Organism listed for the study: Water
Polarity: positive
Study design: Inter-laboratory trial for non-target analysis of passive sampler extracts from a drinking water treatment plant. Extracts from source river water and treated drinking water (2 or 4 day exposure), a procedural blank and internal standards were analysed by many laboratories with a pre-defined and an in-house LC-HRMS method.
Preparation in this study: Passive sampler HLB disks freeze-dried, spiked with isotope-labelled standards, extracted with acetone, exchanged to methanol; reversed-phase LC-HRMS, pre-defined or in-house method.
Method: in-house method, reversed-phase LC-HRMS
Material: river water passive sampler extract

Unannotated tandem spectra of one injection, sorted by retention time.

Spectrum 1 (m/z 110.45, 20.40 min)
58.0642 (999), 55.9338 (831), 81.9355 (698), 72.9357 (438), 57.9337 (387), 59.0720 (330), 77.0371 (302), 91.0537 (242), 62.9267 (208), 51.0226 (180)

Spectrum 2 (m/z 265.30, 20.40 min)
105.0679 (999), 119.0823 (891), 157.0973 (826), 145.0991 (792), 129.0682 (689), 131.0840 (685), 155.0820 (672), 145.1025 (643), 171.1148 (637), 107.0835 (614)

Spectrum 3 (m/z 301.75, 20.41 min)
119.0838 (999), 131.0808 (999), 145.1008 (889), 157.1008 (831), 159.0778 (823), 107.0864 (810), 157.0973 (745), 195.1148 (726), 105.0679 (707), 81.0698 (678)

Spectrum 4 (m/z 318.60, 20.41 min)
181.0998 (999), 171.1167 (958), 105.0664 (931), 159.1150 (865), 143.0819 (864), 119.0853 (843), 157.0991 (824), 185.1329 (800), 121.1007 (786), 105.0708 (771)

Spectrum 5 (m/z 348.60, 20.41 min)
119.0823 (999), 145.0991 (992), 105.0679 (957), 119.0853 (920), 133.0993 (874), 159.1150 (862), 161.0939 (861), 173.0965 (804), 157.1008 (789), 131.0824 (784)

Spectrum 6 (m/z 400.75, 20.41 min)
119.0838 (999), 107.0849 (972), 135.0777 (906), 157.0991 (859), 109.0625 (828), 95.0827 (815), 145.0974 (799), 383.1848 (777), 161.0957 (770), 385.1991 (768)

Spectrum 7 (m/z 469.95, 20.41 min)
453.2300 (999), 443.2078 (989), 441.2239 (935), 441.1855 (914), 447.2127 (907), 455.2107 (901), 459.2242 (879), 457.1988 (857), 461.2210 (840), 296.0860 (829)

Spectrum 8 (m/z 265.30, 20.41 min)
105.0678 (999), 157.0990 (912), 119.0837 (812), 145.1007 (733), 143.0835 (715), 169.0988 (598), 159.1149 (577), 129.0665 (571), 107.0819 (531), 131.0839 (528)

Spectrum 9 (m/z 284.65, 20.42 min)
119.0837 (999), 105.0678 (989), 143.0852 (813), 145.0957 (787), 133.0976 (752), 157.0990 (738), 171.1147 (715), 183.1135 (699), 107.0819 (696), 107.0849 (684)

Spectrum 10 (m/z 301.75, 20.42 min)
119.0822 (999), 159.1131 (827), 157.0972 (803), 107.0834 (773), 171.1129 (751), 105.0707 (719), 143.0819 (717), 299.1617 (688), 105.0649 (670), 183.1135 (655)

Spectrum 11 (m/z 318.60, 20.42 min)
105.0693 (999), 145.0990 (777), 105.0664 (731), 143.0835 (686), 157.0972 (653), 107.0805 (642), 197.1299 (640), 119.0822 (631), 107.0834 (629), 119.0853 (625)

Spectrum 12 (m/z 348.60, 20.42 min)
119.0837 (999), 145.0974 (725), 133.0976 (660), 341.1780 (657), 147.0776 (628), 157.0972 (623), 109.1005 (619), 135.0793 (590), 107.0834 (586), 159.1131 (586)

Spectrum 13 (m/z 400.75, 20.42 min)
107.0849 (999), 133.0992 (826), 375.1884 (823), 119.0837 (813), 385.1879 (750), 375.2020 (748), 159.1149 (730), 173.0965 (722), 123.0800 (701), 203.1036 (691)

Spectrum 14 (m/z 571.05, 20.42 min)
515.2409 (999), 516.2484 (349), 516.2420 (279), 516.2548 (266), 516.2324 (212), 515.2154 (174), 531.2555 (169), 513.2257 (159), 541.2262 (158), 513.2034 (139)

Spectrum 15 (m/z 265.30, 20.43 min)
105.0693 (999), 129.0681 (824), 131.0823 (811), 157.0972 (804), 105.0664 (785), 119.0853 (773), 143.0819 (759), 171.1147 (692), 145.1007 (681), 159.1167 (671)

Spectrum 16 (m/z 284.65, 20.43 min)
119.0837 (999), 157.0990 (826), 105.0678 (783), 145.0990 (679), 133.1008 (626), 107.0819 (592), 143.0819 (578), 119.0868 (542), 159.1131 (525), 131.0823 (514)

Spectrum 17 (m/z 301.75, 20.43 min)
133.0992 (999), 145.1007 (993), 119.0837 (902), 211.1427 (818), 157.1007 (816), 183.1154 (806), 159.1131 (775), 105.0664 (771), 171.1129 (759), 131.0823 (744)

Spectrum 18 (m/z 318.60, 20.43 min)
107.0834 (999), 171.1147 (911), 119.0837 (906), 157.1007 (868), 133.1008 (856), 315.1508 (784), 145.0974 (780), 91.0523 (778), 131.0823 (736), 159.1167 (722)

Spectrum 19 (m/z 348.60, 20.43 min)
119.0822 (999), 135.0776 (936), 119.0853 (813), 145.0974 (786), 105.0678 (777), 171.1147 (750), 157.0972 (741), 187.1094 (725), 159.1149 (696), 131.0839 (692)

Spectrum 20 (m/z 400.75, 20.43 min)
119.0837 (999), 135.0776 (983), 145.0990 (861), 133.0976 (808), 161.0938 (790), 187.1094 (775), 399.1914 (751), 121.0976 (746), 149.0952 (727), 373.1978 (721)

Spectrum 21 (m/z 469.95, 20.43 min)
443.2342 (999), 437.2457 (949), 459.2210 (916), 445.2285 (865), 439.1971 (843), 449.2009 (838), 439.2177 (819), 443.2016 (791), 457.2195 (774), 437.2281 (771)

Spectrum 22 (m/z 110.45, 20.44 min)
55.9338 (999), 58.0642 (972), 81.9368 (796), 57.9337 (403), 59.0720 (363), 72.9369 (354), 91.0537 (258), 77.0371 (233), 62.9278 (202), 56.9400 (182)

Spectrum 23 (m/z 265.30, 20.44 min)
143.0836 (999), 105.0679 (943), 119.0823 (862), 157.1008 (858), 157.0973 (854), 119.0853 (794), 145.1008 (777), 131.0824 (724), 143.0870 (698), 145.0957 (627)

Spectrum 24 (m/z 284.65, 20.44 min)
119.0853 (999), 119.0823 (930), 143.0836 (844), 105.0693 (831), 107.0835 (829), 157.1008 (822), 105.0664 (795), 133.0993 (785), 145.0974 (753), 145.1008 (715)

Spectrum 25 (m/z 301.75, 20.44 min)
181.0488 (999), 171.1130 (805), 157.0991 (676), 119.0853 (668), 169.0970 (628), 299.1619 (626), 105.0693 (625), 145.0974 (619), 183.1155 (547), 299.1959 (547)

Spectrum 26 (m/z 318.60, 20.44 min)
313.1753 (999), 157.0973 (911), 157.1008 (881), 159.1150 (871), 119.0823 (867), 105.0679 (865), 143.0836 (810), 145.1025 (791), 107.0835 (739), 171.1130 (732)

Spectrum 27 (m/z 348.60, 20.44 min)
107.0835 (999), 135.0793 (842), 145.0991 (841), 119.0853 (770), 133.0993 (759), 131.0840 (716), 119.0823 (699), 157.1008 (686), 171.1148 (671), 157.0973 (655)

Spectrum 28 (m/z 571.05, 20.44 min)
515.2412 (999), 516.2455 (423), 515.2220 (356), 516.2327 (328), 516.2519 (317), 516.2582 (250), 529.2159 (194), 529.2095 (193), 517.2476 (186), 539.2230 (181)

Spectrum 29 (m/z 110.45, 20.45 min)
58.0642 (999), 55.9338 (898), 81.9368 (781), 72.9357 (408), 57.9348 (357), 59.0720 (318), 77.0371 (271), 91.0523 (219), 77.0396 (203), 62.9278 (201)

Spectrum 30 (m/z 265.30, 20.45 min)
105.0693 (999), 119.0838 (968), 171.1148 (930), 131.0840 (884), 145.1008 (878), 143.0819 (825), 157.1008 (787), 155.0820 (723), 155.0855 (714), 107.0849 (694)

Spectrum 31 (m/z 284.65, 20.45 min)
119.0807 (999), 157.0991 (977), 105.0679 (886), 119.0853 (871), 145.0974 (801), 131.0824 (792), 143.0836 (783), 105.0708 (782), 169.0988 (779), 145.1008 (772)

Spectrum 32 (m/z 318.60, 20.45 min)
133.0993 (999), 119.0853 (949), 157.0991 (928), 145.0974 (878), 171.1130 (846), 105.0664 (802), 121.0992 (791), 145.1008 (755), 143.0836 (746), 159.0778 (696)

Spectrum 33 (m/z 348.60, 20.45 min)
145.0991 (999), 161.0957 (993), 107.0835 (971), 133.0993 (971), 143.0836 (912), 119.0838 (890), 135.0777 (882), 157.0991 (835), 329.1706 (824), 173.0965 (800)

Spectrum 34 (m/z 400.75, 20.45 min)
385.2018 (999), 387.1800 (913), 107.0864 (902), 119.0853 (895), 391.1986 (863), 159.1150 (835), 385.1660 (815), 107.0835 (815), 133.0993 (785), 385.2211 (777)

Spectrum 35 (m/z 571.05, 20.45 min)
515.2476 (999), 515.2380 (789), 516.2487 (316), 515.2667 (271), 515.2220 (250), 558.3831 (211), 515.2731 (209), 519.2355 (204), 527.2445 (199), 545.2545 (189)

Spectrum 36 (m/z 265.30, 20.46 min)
143.0818 (999), 157.0989 (999), 105.0707 (869), 105.0678 (789), 213.1342 (749), 145.0990 (734), 131.0823 (731), 187.1208 (705), 171.1128 (699), 119.0837 (661)

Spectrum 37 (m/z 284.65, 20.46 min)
119.0821 (999), 131.0823 (904), 157.0972 (900), 105.0692 (868), 145.0973 (761), 143.0818 (728), 145.1007 (713), 129.0665 (692), 133.0992 (676), 107.0848 (657)

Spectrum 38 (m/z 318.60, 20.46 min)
157.0989 (999), 119.0837 (826), 133.1008 (803), 145.1024 (761), 183.1154 (761), 105.0678 (752), 145.0973 (751), 143.0835 (749), 107.0848 (722), 187.1112 (714)

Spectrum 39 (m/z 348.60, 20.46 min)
119.0837 (999), 329.1728 (907), 161.0955 (766), 131.0839 (721), 107.0834 (705), 145.0956 (691), 121.0991 (688), 133.0992 (681), 105.0692 (679), 109.0638 (679)

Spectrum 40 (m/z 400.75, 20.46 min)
387.1824 (999), 133.1008 (951), 213.1260 (947), 385.2043 (911), 157.0989 (886), 145.0990 (831), 161.0937 (827), 389.2044 (775), 107.0848 (771), 121.1006 (764)

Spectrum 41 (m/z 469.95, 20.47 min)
460.4130 (999), 445.2283 (550), 441.2146 (501), 455.2133 (459), 457.1924 (455), 459.2118 (450), 439.2116 (436), 445.1869 (435), 435.2076 (430), 463.2097 (413)

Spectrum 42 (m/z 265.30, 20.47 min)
187.1208 (999), 105.0678 (806), 157.0989 (762), 119.0821 (739), 213.1383 (713), 213.1342 (679), 259.1385 (658), 145.1007 (632), 145.0973 (623), 119.0867 (599)

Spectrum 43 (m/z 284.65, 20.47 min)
119.0837 (999), 143.0818 (897), 157.0989 (783), 145.1007 (735), 105.0678 (723), 145.0973 (721), 169.1005 (693), 173.0945 (673), 133.0992 (606), 105.0649 (606)

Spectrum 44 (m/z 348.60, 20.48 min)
329.1754 (999), 119.0821 (831), 329.1703 (807), 107.0834 (800), 145.1007 (761), 133.0975 (743), 171.1165 (727), 131.0823 (723), 337.1910 (722), 135.0792 (706)

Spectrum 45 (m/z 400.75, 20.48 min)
121.0991 (999), 135.0792 (866), 119.0821 (841), 119.0852 (827), 171.1128 (815), 375.1801 (811), 105.0663 (774), 133.0992 (769), 107.0834 (743), 145.1007 (733)

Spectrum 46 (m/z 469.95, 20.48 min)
460.4160 (999), 457.2164 (455), 453.2266 (454), 455.2313 (429), 445.2165 (417), 457.2344 (412), 447.2004 (402), 459.2058 (402), 455.2133 (397), 451.2084 (394)

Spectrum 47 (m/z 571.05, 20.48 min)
515.2471 (999), 516.2482 (447), 497.2335 (262), 517.2375 (257), 513.2350 (254), 527.2150 (253), 529.2381 (246), 539.2160 (243), 523.2061 (224), 513.2542 (217)

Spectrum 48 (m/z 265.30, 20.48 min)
213.1363 (999), 105.0692 (829), 187.1170 (794), 187.1209 (773), 213.1322 (771), 105.0664 (742), 157.0972 (736), 131.0839 (723), 259.1431 (685), 119.0822 (664)

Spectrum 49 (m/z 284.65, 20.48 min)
131.0823 (999), 145.0990 (920), 119.0852 (913), 157.0989 (878), 105.0678 (769), 171.1147 (748), 135.0792 (746), 119.0822 (731), 143.0835 (711), 129.0697 (692)

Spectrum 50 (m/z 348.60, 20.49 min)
329.1703 (999), 145.0990 (875), 119.0822 (839), 107.0848 (740), 133.0992 (708), 157.0989 (678), 119.0852 (620), 329.1830 (620), 135.0792 (616), 159.1149 (600)

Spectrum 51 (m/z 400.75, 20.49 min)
133.0992 (999), 119.0822 (881), 161.0938 (870), 105.0692 (808), 121.0975 (774), 387.2156 (774), 119.0852 (770), 107.0834 (762), 109.0639 (760), 107.0863 (756)

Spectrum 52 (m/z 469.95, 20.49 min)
437.1986 (999), 445.2166 (952), 443.1779 (919), 439.2147 (857), 460.4160 (838), 449.2216 (834), 457.2164 (826), 107.0848 (819), 455.2074 (815), 441.1852 (795)

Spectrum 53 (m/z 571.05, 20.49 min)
515.2408 (999), 515.2472 (748), 516.2451 (576), 515.2599 (496), 547.1473 (323), 523.2159 (309), 529.2123 (298), 547.1637 (274), 523.2416 (266), 527.1925 (262)

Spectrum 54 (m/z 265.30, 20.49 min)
187.1209 (999), 119.0822 (973), 105.0692 (888), 213.1342 (862), 158.9732 (785), 157.0989 (784), 143.0852 (732), 105.0664 (722), 145.0990 (712), 143.0818 (696)

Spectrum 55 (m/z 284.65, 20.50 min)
133.0976 (999), 157.0972 (997), 119.0837 (953), 145.0956 (903), 105.0678 (891), 145.1007 (877), 160.9673 (865), 131.0855 (854), 171.1147 (833), 159.1131 (828)

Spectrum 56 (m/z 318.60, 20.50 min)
119.0837 (999), 171.1129 (701), 159.0795 (695), 107.0834 (686), 119.0868 (686), 145.0973 (677), 105.0678 (673), 157.1007 (671), 121.0975 (663), 145.1007 (657)

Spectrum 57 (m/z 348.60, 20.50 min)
329.1703 (999), 329.1754 (818), 119.0837 (672), 145.0990 (632), 133.0976 (600), 157.0989 (560), 171.1147 (532), 135.0792 (521), 105.0678 (507), 107.0819 (500)

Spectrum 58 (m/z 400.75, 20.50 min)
119.0837 (999), 145.1007 (806), 385.2209 (752), 135.0760 (743), 159.1131 (708), 375.1802 (704), 133.1008 (690), 131.0839 (678), 119.0868 (670), 175.1118 (651)

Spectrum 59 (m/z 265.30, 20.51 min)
105.0678 (999), 157.0990 (830), 131.0840 (823), 187.1190 (755), 119.0853 (724), 187.1248 (724), 145.0974 (688), 213.1344 (646), 171.1129 (621), 213.1405 (619)

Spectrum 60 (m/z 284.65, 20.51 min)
157.0990 (999), 105.0678 (988), 133.1009 (955), 160.9727 (927), 159.1185 (895), 107.0849 (859), 143.0836 (843), 173.0928 (835), 145.0991 (834), 119.0853 (815)

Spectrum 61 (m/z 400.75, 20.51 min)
107.0834 (999), 133.1009 (979), 119.0822 (957), 149.0918 (917), 133.0976 (912), 119.0868 (895), 375.1776 (894), 381.2058 (878), 385.2100 (876), 159.1149 (869)

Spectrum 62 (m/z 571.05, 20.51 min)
515.2443 (999), 523.2482 (610), 515.2602 (522), 516.2390 (471), 515.2219 (462), 516.2549 (456), 523.2386 (397), 516.2326 (394), 523.2643 (365), 547.1574 (331)

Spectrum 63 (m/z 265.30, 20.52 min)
157.0990 (999), 131.0824 (935), 119.0822 (919), 119.0853 (872), 105.0693 (869), 187.1190 (862), 145.0974 (785), 143.0836 (746), 145.1008 (710), 171.1166 (662)

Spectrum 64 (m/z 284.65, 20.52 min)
119.0853 (999), 131.0824 (967), 105.0693 (942), 119.0822 (898), 145.0991 (803), 171.1148 (755), 107.0849 (709), 143.0853 (705), 157.0990 (679), 107.0820 (672)

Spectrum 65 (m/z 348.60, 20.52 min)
331.0810 (999), 329.1756 (869), 119.0838 (770), 329.1654 (676), 105.0678 (665), 145.0991 (632), 145.1025 (614), 157.1025 (613), 171.1166 (598), 157.0973 (594)

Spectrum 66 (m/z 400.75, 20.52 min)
107.0849 (999), 147.0793 (983), 385.2018 (980), 157.1008 (966), 373.1979 (951), 133.0993 (946), 159.1149 (922), 397.1913 (919), 119.0853 (905), 375.1695 (896)

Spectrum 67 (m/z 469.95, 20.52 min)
461.1968 (999), 445.2079 (977), 453.2328 (957), 449.1921 (939), 453.1850 (928), 449.2367 (907), 445.2257 (884), 445.2405 (864), 439.1766 (850), 437.2223 (829)

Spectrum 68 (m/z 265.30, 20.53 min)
119.0822 (999), 145.0991 (932), 105.0678 (780), 105.0707 (765), 119.0853 (754), 143.0853 (722), 157.0990 (715), 145.1025 (698), 131.0840 (679), 107.0834 (674)

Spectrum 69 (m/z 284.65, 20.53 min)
131.0856 (999), 119.0853 (862), 119.0822 (843), 145.0991 (837), 143.0836 (829), 91.0523 (799), 105.0678 (797), 107.0849 (797), 157.0990 (739), 183.1155 (722)

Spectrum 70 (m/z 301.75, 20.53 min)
181.0487 (999), 286.0458 (870), 145.1008 (713), 157.0990 (699), 119.0837 (667), 105.0678 (631), 131.0824 (629), 107.0849 (602), 286.0387 (573), 107.0820 (525)

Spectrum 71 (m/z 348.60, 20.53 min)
331.0784 (999), 329.1730 (940), 119.0837 (932), 107.0834 (811), 157.0990 (783), 145.1008 (770), 329.1781 (737), 171.1166 (733), 121.1022 (725), 135.0777 (725)

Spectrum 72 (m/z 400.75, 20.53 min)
105.0693 (999), 119.0853 (980), 145.0991 (859), 123.0785 (853), 135.0793 (837), 157.0990 (763), 133.0992 (757), 387.1771 (724), 375.1858 (722), 389.1990 (722)

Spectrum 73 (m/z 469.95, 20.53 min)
459.2181 (999), 441.2237 (931), 457.2136 (909), 441.2149 (889), 443.2106 (886), 451.2086 (884), 455.2465 (856), 461.2299 (855), 445.1812 (834), 449.2575 (772)

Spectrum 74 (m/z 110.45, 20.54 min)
58.0642 (999), 55.9338 (781), 81.9367 (725), 77.0371 (363), 57.9337 (340), 72.9357 (337), 59.0709 (303), 59.0730 (275), 62.9278 (255), 91.0523 (234)

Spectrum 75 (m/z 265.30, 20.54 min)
105.0678 (999), 119.0837 (954), 131.0840 (945), 143.0836 (876), 157.1008 (797), 145.0974 (781), 107.0849 (719), 155.0819 (717), 157.0972 (703), 171.1147 (703)

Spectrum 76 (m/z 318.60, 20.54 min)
119.0837 (999), 145.0974 (812), 131.0824 (804), 105.0678 (775), 315.1559 (742), 145.1008 (736), 243.1398 (718), 187.1478 (706), 243.1442 (689), 237.0879 (682)

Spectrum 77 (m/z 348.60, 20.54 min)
331.0836 (999), 331.0733 (998), 119.0837 (839), 145.0974 (832), 107.0849 (775), 157.1008 (765), 159.1132 (761), 105.0693 (700), 171.1166 (694), 135.0793 (690)

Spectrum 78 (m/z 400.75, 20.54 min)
119.0837 (999), 389.1935 (918), 149.0935 (915), 387.1715 (911), 159.1132 (819), 175.1119 (812), 145.0991 (790), 135.0777 (785), 105.0693 (779), 147.1133 (768)

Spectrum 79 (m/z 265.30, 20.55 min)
131.0824 (999), 119.0838 (868), 143.0836 (799), 105.0678 (765), 159.1149 (714), 157.0990 (682), 145.0991 (601), 143.0802 (599), 119.0868 (548), 171.1166 (516)

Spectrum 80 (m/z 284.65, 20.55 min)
143.0819 (999), 105.0678 (972), 119.0853 (965), 107.0834 (891), 157.0973 (835), 81.0686 (823), 131.0840 (819), 161.0938 (801), 145.0974 (796), 135.0777 (775)

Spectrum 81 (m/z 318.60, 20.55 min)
119.0853 (999), 133.0993 (908), 313.1404 (889), 157.0990 (870), 173.0947 (867), 145.1025 (865), 107.0820 (849), 159.1132 (804), 119.0807 (804), 131.0840 (769)

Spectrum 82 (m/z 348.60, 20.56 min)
331.0836 (999), 107.0834 (844), 145.0991 (789), 157.0990 (776), 105.0693 (721), 119.0853 (717), 185.0928 (688), 93.0701 (677), 123.0769 (671), 331.0887 (648)

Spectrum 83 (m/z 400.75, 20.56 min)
119.0822 (999), 145.0974 (910), 389.1991 (875), 385.2183 (874), 119.0853 (868), 387.1744 (848), 135.0793 (841), 161.0956 (819), 107.0834 (809), 149.0952 (796)

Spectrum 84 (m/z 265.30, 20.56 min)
131.0840 (999), 105.0678 (810), 157.0990 (742), 119.0822 (679), 145.0991 (576), 133.0993 (560), 143.0819 (537), 129.0665 (513), 107.0849 (507), 145.0957 (497)

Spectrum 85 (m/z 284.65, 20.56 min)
131.0824 (999), 145.0974 (983), 105.0678 (980), 157.1008 (907), 157.0955 (873), 145.1008 (860), 119.0853 (850), 131.0856 (847), 159.1132 (699), 185.1290 (687)

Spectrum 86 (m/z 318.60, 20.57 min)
119.0838 (999), 135.0777 (997), 145.0991 (887), 157.0973 (849), 169.0988 (814), 133.1009 (776), 105.0678 (770), 159.0795 (744), 313.1752 (744), 107.0849 (736)

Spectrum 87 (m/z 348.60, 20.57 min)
119.0838 (999), 145.1008 (949), 105.0678 (913), 157.0990 (787), 107.0849 (765), 173.0928 (749), 133.0993 (694), 329.1781 (664), 159.1149 (658), 331.0785 (641)

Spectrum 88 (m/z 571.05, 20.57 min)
515.2411 (999), 515.2538 (865), 523.2354 (612), 516.2422 (550), 516.2358 (480), 517.2411 (471), 516.2518 (444), 517.2251 (424), 531.2524 (419), 517.2474 (401)

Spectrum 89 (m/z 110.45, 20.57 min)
55.9328 (999), 58.0642 (969), 81.9355 (852), 72.9357 (415), 59.0720 (388), 77.0371 (368), 57.9338 (367), 91.0524 (283), 62.9278 (207), 51.0216 (191)

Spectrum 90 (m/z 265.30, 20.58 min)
157.0991 (999), 119.0823 (749), 131.0824 (744), 159.1150 (669), 105.0693 (654), 143.0820 (635), 145.0975 (629), 169.0989 (542), 155.0838 (516), 133.0977 (503)

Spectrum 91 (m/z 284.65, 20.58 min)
131.0824 (999), 119.0854 (791), 105.0693 (710), 157.1009 (691), 143.0820 (643), 133.0993 (637), 105.0650 (606), 217.9885 (596), 233.0115 (594), 157.0973 (562)

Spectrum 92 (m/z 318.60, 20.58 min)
107.0849 (999), 119.0854 (982), 157.0973 (938), 133.0977 (914), 105.0679 (840), 131.0824 (787), 119.0808 (771), 169.0989 (766), 313.1754 (757), 145.0975 (744)

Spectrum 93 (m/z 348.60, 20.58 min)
131.0824 (999), 119.0838 (916), 133.0993 (830), 157.0991 (813), 145.0992 (777), 159.1133 (761), 159.1168 (735), 173.0947 (716), 171.1130 (686), 135.0794 (684)

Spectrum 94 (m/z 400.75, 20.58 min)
107.0820 (999), 119.0808 (910), 119.0838 (837), 145.0992 (819), 149.0936 (726), 107.0849 (717), 133.0993 (708), 373.2035 (699), 171.1149 (682), 159.1133 (672)

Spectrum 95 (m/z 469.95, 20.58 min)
457.2259 (999), 107.0835 (762), 445.2318 (738), 435.2053 (737), 441.2211 (723), 461.2453 (718), 459.2063 (716), 443.2286 (712), 449.1893 (697), 467.2558 (695)

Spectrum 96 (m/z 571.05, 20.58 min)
515.2318 (999), 515.2382 (973), 515.2477 (965), 515.2604 (587), 515.2254 (584), 531.2430 (446), 516.2456 (435), 515.2732 (377), 529.2322 (369), 545.2186 (367)

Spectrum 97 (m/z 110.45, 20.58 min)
58.0642 (999), 55.9339 (897), 81.9368 (733), 72.9357 (431), 57.9338 (329), 59.0720 (293), 62.9278 (249), 77.0359 (248), 77.0384 (240), 91.0510 (193)

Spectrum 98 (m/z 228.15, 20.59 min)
105.0693 (999), 119.0838 (940), 91.0524 (802), 145.0992 (728), 129.0666 (608), 93.0688 (584), 143.0853 (582), 157.0991 (569), 131.0824 (564), 128.0590 (559)

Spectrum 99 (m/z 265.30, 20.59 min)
131.0840 (999), 119.0823 (943), 157.0991 (830), 105.0679 (740), 145.1009 (671), 129.0682 (619), 143.0820 (604), 143.0853 (567), 171.1149 (554), 155.0855 (537)

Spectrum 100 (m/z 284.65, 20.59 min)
131.0840 (999), 233.0094 (983), 105.0679 (932), 119.0823 (825), 217.9885 (823), 143.0837 (724), 145.0992 (713), 233.0158 (697), 171.1149 (687), 217.9927 (686)
